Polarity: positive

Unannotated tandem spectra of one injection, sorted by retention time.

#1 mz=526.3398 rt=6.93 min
89.0594 (int. 31)
99.1131 (int. 37)
101.0688 (int. 30)
107.0877 (int. 35)
229.1589 (int. 30)
231.1481 (int. 36)
265.1664 (int. 46)
295.2009 (int. 43)
319.2241 (int. 31)
337.1032 (int. 42)
377.2212 (int. 40)
465.3304 (int. 52)
466.3278 (int. 43)
470.9871 (int. 42)
523.2698 (int. 36)
523.3644 (int. 40)
524.8206 (int. 40)
526.3375 (int. 999)

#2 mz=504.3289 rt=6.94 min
89.0584 (int. 56)
98.0732 (int. 31)
102.0719 (int. 31)
131.0805 (int. 31)
166.0869 (int. 50)
217.1643 (int. 32)
233.0720 (int. 31)
267.0892 (int. 37)
281.2372 (int. 31)
346.7372 (int. 32)
481.2743 (int. 33)
493.3487 (int. 56)
501.3112 (int. 82)
501.3801 (int. 105)
502.3306 (int. 34)
502.3727 (int. 42)
502.4073 (int. 30)
504.3273 (int. 999)

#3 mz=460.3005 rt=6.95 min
89.0625 (int. 37)
97.1039 (int. 14)
127.1471 (int. 22)
133.0870 (int. 41)
146.0903 (int. 22)
155.0979 (int. 17)
179.1426 (int. 13)
181.0591 (int. 14)
210.1199 (int. 16)
233.0758 (int. 13)
329.1815 (int. 13)
351.1960 (int. 22)
352.2031 (int. 13)
441.7179 (int. 21)
449.8221 (int. 14)
457.3073 (int. 28)
457.7905 (int. 40)
460.3026 (int. 999)

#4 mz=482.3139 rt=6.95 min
83.0848 (int. 28)
133.0854 (int. 52)
166.0907 (int. 27)
177.1140 (int. 39)
187.1518 (int. 37)
198.2238 (int. 34)
205.1377 (int. 25)
232.1232 (int. 58)
310.3170 (int. 34)
319.2085 (int. 32)
374.7223 (int. 34)
385.2274 (int. 34)
429.3412 (int. 38)
445.9624 (int. 32)
479.4080 (int. 43)
479.8247 (int. 42)
480.3203 (int. 43)
482.3157 (int. 999)

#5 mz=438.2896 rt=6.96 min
87.0837 (int. 32)
89.0593 (int. 57)
102.0661 (int. 39)
123.1221 (int. 32)
144.0791 (int. 26)
146.9953 (int. 30)
155.0960 (int. 41)
155.1844 (int. 35)
177.1099 (int. 74)
185.0809 (int. 31)
221.1458 (int. 30)
329.1133 (int. 33)
352.2971 (int. 27)
381.0762 (int. 35)
387.0105 (int. 27)
435.3621 (int. 34)
435.7755 (int. 27)
438.2879 (int. 999)

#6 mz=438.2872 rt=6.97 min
80.0554 (int. 25)
89.0587 (int. 20)
133.0859 (int. 77)
149.1340 (int. 13)
155.1005 (int. 10)
167.1043 (int. 10)
177.1113 (int. 38)
276.1555 (int. 13)
355.3157 (int. 12)
378.1743 (int. 12)
402.2487 (int. 14)
416.0149 (int. 12)
435.2866 (int. 29)
435.3516 (int. 9)
435.7809 (int. 30)
436.2872 (int. 11)
436.3549 (int. 13)
438.2885 (int. 999)

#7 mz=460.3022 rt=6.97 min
87.0419 (int. 29)
100.1240 (int. 32)
123.1093 (int. 37)
133.0854 (int. 65)
137.0644 (int. 32)
152.1141 (int. 31)
153.0943 (int. 29)
198.2308 (int. 29)
211.1727 (int. 32)
221.1369 (int. 43)
227.0526 (int. 37)
243.1617 (int. 33)
250.1692 (int. 31)
254.1413 (int. 61)
367.3069 (int. 35)
457.2950 (int. 32)
457.3416 (int. 55)
460.2986 (int. 999)

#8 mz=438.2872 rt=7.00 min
85.1029 (int. 37)
89.0606 (int. 71)
90.0631 (int. 29)
133.0920 (int. 54)
145.1058 (int. 35)
189.0033 (int. 28)
199.1237 (int. 26)
235.1684 (int. 24)
283.1416 (int. 28)
315.2656 (int. 26)
329.1904 (int. 23)
354.0695 (int. 26)
435.3529 (int. 76)
435.7780 (int. 37)
436.2937 (int. 33)
436.3578 (int. 129)
436.4112 (int. 24)
438.2861 (int. 999)

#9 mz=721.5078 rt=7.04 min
718.5866 (int. 9)
721.5073 (int. 999)

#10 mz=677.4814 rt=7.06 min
674.5350 (int. 6)
677.4810 (int. 999)

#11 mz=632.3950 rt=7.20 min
85.0510 (int. 75)
85.1003 (int. 131)
90.0600 (int. 78)
155.1025 (int. 118)
178.1139 (int. 78)
188.1187 (int. 96)
210.1160 (int. 140)
269.1683 (int. 121)
387.3149 (int. 100)
410.3028 (int. 100)
419.3043 (int. 78)
421.2403 (int. 96)
596.5101 (int. 100)
607.5795 (int. 159)
610.6547 (int. 78)
630.3638 (int. 109)
630.7573 (int. 115)
632.3964 (int. 999)

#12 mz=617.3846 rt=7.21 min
227.9259 (int. 152)
243.9384 (int. 347)
245.9438 (int. 211)
246.9195 (int. 240)
247.9323 (int. 197)
269.9390 (int. 191)
274.9312 (int. 260)
287.9484 (int. 287)
289.9393 (int. 244)
291.9395 (int. 178)
331.9524 (int. 154)
351.9568 (int. 199)
393.9724 (int. 275)
411.9861 (int. 172)
475.9964 (int. 150)
540.0018 (int. 655)
558.0142 (int. 222)
617.3799 (int. 999)

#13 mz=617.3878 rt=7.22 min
125.9919 (int. 171)
227.9265 (int. 211)
245.9394 (int. 319)
247.9310 (int. 228)
269.9388 (int. 265)
289.9428 (int. 265)
291.9430 (int. 193)
311.9428 (int. 193)
331.9484 (int. 383)
352.9522 (int. 150)
393.9701 (int. 217)
415.9704 (int. 203)
455.9816 (int. 174)
475.9911 (int. 337)
477.9903 (int. 439)
540.0055 (int. 943)
615.7239 (int. 150)
617.3826 (int. 999)

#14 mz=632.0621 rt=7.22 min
87.0451 (int. 72)
90.0606 (int. 79)
138.0554 (int. 88)
144.0869 (int. 91)
148.1195 (int. 79)
254.1385 (int. 74)
313.2914 (int. 69)
364.2034 (int. 72)
535.2985 (int. 79)
553.6371 (int. 84)
607.2830 (int. 115)
610.7491 (int. 86)
620.1913 (int. 69)
628.9220 (int. 153)
629.4108 (int. 69)
630.1664 (int. 88)
630.4077 (int. 74)
632.0580 (int. 999)

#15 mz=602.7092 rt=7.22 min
89.0608 (int. 194)
133.0806 (int. 127)
166.0919 (int. 72)
183.1026 (int. 76)
254.1483 (int. 81)
323.8426 (int. 72)
432.2894 (int. 74)
515.3351 (int. 62)
520.9656 (int. 65)
560.3224 (int. 65)
568.4824 (int. 69)
577.2612 (int. 74)
579.3452 (int. 67)
599.5553 (int. 69)
600.4515 (int. 106)
600.6817 (int. 62)
601.1311 (int. 76)
602.7033 (int. 999)

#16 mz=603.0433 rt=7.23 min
89.0610 (int. 68)
133.0851 (int. 64)
166.0888 (int. 100)
188.1024 (int. 116)
221.1061 (int. 46)
221.1393 (int. 75)
235.7932 (int. 42)
254.1397 (int. 42)
276.1505 (int. 77)
322.2361 (int. 47)
375.2562 (int. 47)
599.4183 (int. 60)
600.3914 (int. 44)
600.6927 (int. 45)
601.0408 (int. 50)
601.3848 (int. 123)
601.4891 (int. 44)
603.0463 (int. 999)

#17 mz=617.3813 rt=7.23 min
212.9136 (int. 189)
243.9440 (int. 201)
244.9274 (int. 172)
245.9354 (int. 210)
246.9237 (int. 235)
267.9410 (int. 153)
269.9388 (int. 134)
287.9457 (int. 174)
289.9401 (int. 176)
331.9537 (int. 164)
373.9600 (int. 121)
391.9811 (int. 143)
415.9673 (int. 147)
475.9943 (int. 163)
477.9890 (int. 122)
540.0116 (int. 297)
558.0155 (int. 266)
617.3816 (int. 999)

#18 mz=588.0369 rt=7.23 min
85.0997 (int. 80)
102.0691 (int. 118)
133.0910 (int. 149)
177.1121 (int. 253)
210.1148 (int. 89)
221.1366 (int. 129)
232.1297 (int. 95)
361.2574 (int. 75)
418.3705 (int. 78)
463.3845 (int. 103)
471.2677 (int. 100)
506.1421 (int. 100)
542.2104 (int. 89)
580.6995 (int. 98)
584.8740 (int. 164)
586.0324 (int. 121)
586.3561 (int. 149)
588.0325 (int. 999)

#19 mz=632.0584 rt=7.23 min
89.0613 (int. 113)
133.0921 (int. 231)
145.0975 (int. 127)
175.0265 (int. 109)
177.1122 (int. 135)
294.0671 (int. 113)
307.1896 (int. 135)
377.2163 (int. 192)
425.3314 (int. 148)
552.5539 (int. 109)
569.2899 (int. 113)
588.7051 (int. 135)
617.3791 (int. 218)
628.3993 (int. 113)
628.9352 (int. 131)
629.4786 (int. 214)
630.4044 (int. 489)
632.0540 (int. 999)

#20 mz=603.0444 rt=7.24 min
177.1118 (int. 173)
185.1014 (int. 63)
199.1330 (int. 63)
218.1000 (int. 51)
276.1569 (int. 54)
300.2333 (int. 46)
384.2459 (int. 66)
442.2375 (int. 48)
487.3462 (int. 53)
520.6285 (int. 49)
544.2263 (int. 51)
559.2600 (int. 51)
586.3468 (int. 51)
591.9980 (int. 49)
596.7291 (int. 76)
600.7007 (int. 69)
601.3725 (int. 198)
603.0419 (int. 999)

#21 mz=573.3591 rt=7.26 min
86.1023 (int. 25)
124.0808 (int. 24)
133.0853 (int. 88)
166.0901 (int. 49)
188.1032 (int. 62)
211.1167 (int. 24)
221.1306 (int. 25)
254.1501 (int. 24)
276.1583 (int. 39)
279.8159 (int. 39)
322.2419 (int. 38)
419.2305 (int. 31)
543.7212 (int. 26)
571.3380 (int. 49)
571.4009 (int. 58)
571.6921 (int. 30)
571.7939 (int. 24)
573.3594 (int. 999)

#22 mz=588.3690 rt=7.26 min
87.0418 (int. 81)
124.0837 (int. 67)
133.0867 (int. 113)
168.1088 (int. 73)
189.1077 (int. 65)
236.1341 (int. 77)
258.8197 (int. 69)
344.2505 (int. 89)
540.9357 (int. 67)
551.2944 (int. 81)
555.0176 (int. 73)
564.3502 (int. 63)
580.7297 (int. 87)
585.3875 (int. 165)
586.3535 (int. 125)
586.4158 (int. 75)
586.6778 (int. 69)
588.3712 (int. 999)

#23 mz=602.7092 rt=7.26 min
102.0673 (int. 101)
124.0808 (int. 66)
133.0895 (int. 106)
175.1023 (int. 57)
221.1418 (int. 92)
228.0829 (int. 55)
243.2092 (int. 66)
280.1459 (int. 88)
287.2190 (int. 73)
309.1593 (int. 64)
520.6394 (int. 70)
550.6924 (int. 68)
581.4008 (int. 62)
589.9554 (int. 70)
595.7234 (int. 68)
600.7130 (int. 70)
601.0873 (int. 70)
602.7042 (int. 999)

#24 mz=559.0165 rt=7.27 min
80.9497 (int. 27)
89.0617 (int. 72)
102.0639 (int. 27)
133.0850 (int. 34)
144.0766 (int. 30)
177.1111 (int. 30)
188.1041 (int. 53)
206.7802 (int. 27)
254.1418 (int. 30)
287.1576 (int. 30)
287.1841 (int. 28)
303.1544 (int. 27)
476.9496 (int. 33)
556.6708 (int. 44)
557.0119 (int. 33)
557.3422 (int. 77)
557.4021 (int. 32)
559.0148 (int. 999)

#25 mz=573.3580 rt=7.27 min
89.0598 (int. 44)
89.0721 (int. 55)
102.0674 (int. 50)
133.0854 (int. 141)
144.0795 (int. 80)
166.0811 (int. 54)
177.1121 (int. 45)
243.1391 (int. 99)
264.1611 (int. 50)
301.2275 (int. 44)
387.6774 (int. 48)
476.3398 (int. 51)
507.0762 (int. 63)
551.3335 (int. 47)
566.4133 (int. 51)
571.4039 (int. 60)
571.6892 (int. 92)
573.3572 (int. 999)

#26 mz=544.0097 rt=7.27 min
80.0555 (int. 43)
128.1484 (int. 38)
133.0849 (int. 83)
155.0968 (int. 47)
166.0907 (int. 93)
177.1188 (int. 56)
199.1305 (int. 50)
234.1813 (int. 39)
265.1613 (int. 54)
276.1523 (int. 50)
319.9294 (int. 38)
322.2330 (int. 39)
530.0165 (int. 44)
536.0219 (int. 39)
537.0009 (int. 58)
541.4303 (int. 43)
541.9864 (int. 67)
544.0079 (int. 999)

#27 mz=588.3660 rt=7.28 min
85.1004 (int. 79)
89.0573 (int. 81)
109.0999 (int. 56)
177.1170 (int. 45)
265.1595 (int. 47)
375.2056 (int. 52)
433.1540 (int. 47)
520.2993 (int. 64)
544.3394 (int. 97)
566.3785 (int. 47)
567.9899 (int. 51)
572.3310 (int. 47)
575.2083 (int. 47)
585.3868 (int. 77)
586.0207 (int. 51)
586.3635 (int. 165)
586.5674 (int. 47)
588.3659 (int. 999)

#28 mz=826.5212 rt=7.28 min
97.0273 (int. 87)
117.0905 (int. 60)
144.0740 (int. 60)
154.0914 (int. 81)
277.0915 (int. 60)
313.3160 (int. 66)
357.2309 (int. 87)
465.2620 (int. 79)
516.3928 (int. 94)
602.7029 (int. 81)
735.6617 (int. 63)
760.0544 (int. 123)
812.7282 (int. 68)
822.5473 (int. 71)
823.5480 (int. 121)
824.0551 (int. 168)
824.5913 (int. 280)
826.5226 (int. 999)

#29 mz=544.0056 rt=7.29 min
89.0577 (int. 76)
133.0871 (int. 64)
141.1696 (int. 30)
144.0760 (int. 66)
146.0935 (int. 31)
166.0885 (int. 59)
232.1322 (int. 35)
265.1408 (int. 26)
276.1565 (int. 34)
314.1617 (int. 25)
415.2653 (int. 25)
498.3463 (int. 33)
511.1042 (int. 26)
536.6724 (int. 35)
540.8560 (int. 40)
541.9926 (int. 27)
542.3281 (int. 41)
544.0074 (int. 999)

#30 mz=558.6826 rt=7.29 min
102.0678 (int. 59)
131.0626 (int. 27)
175.0972 (int. 44)
177.1141 (int. 56)
190.1219 (int. 32)
210.1158 (int. 26)
294.9584 (int. 26)
300.7330 (int. 45)
377.2156 (int. 38)
422.2387 (int. 26)
498.3583 (int. 26)
523.3254 (int. 33)
534.2206 (int. 27)
554.5587 (int. 32)
555.3913 (int. 30)
556.4091 (int. 50)
557.0060 (int. 28)
558.6785 (int. 999)
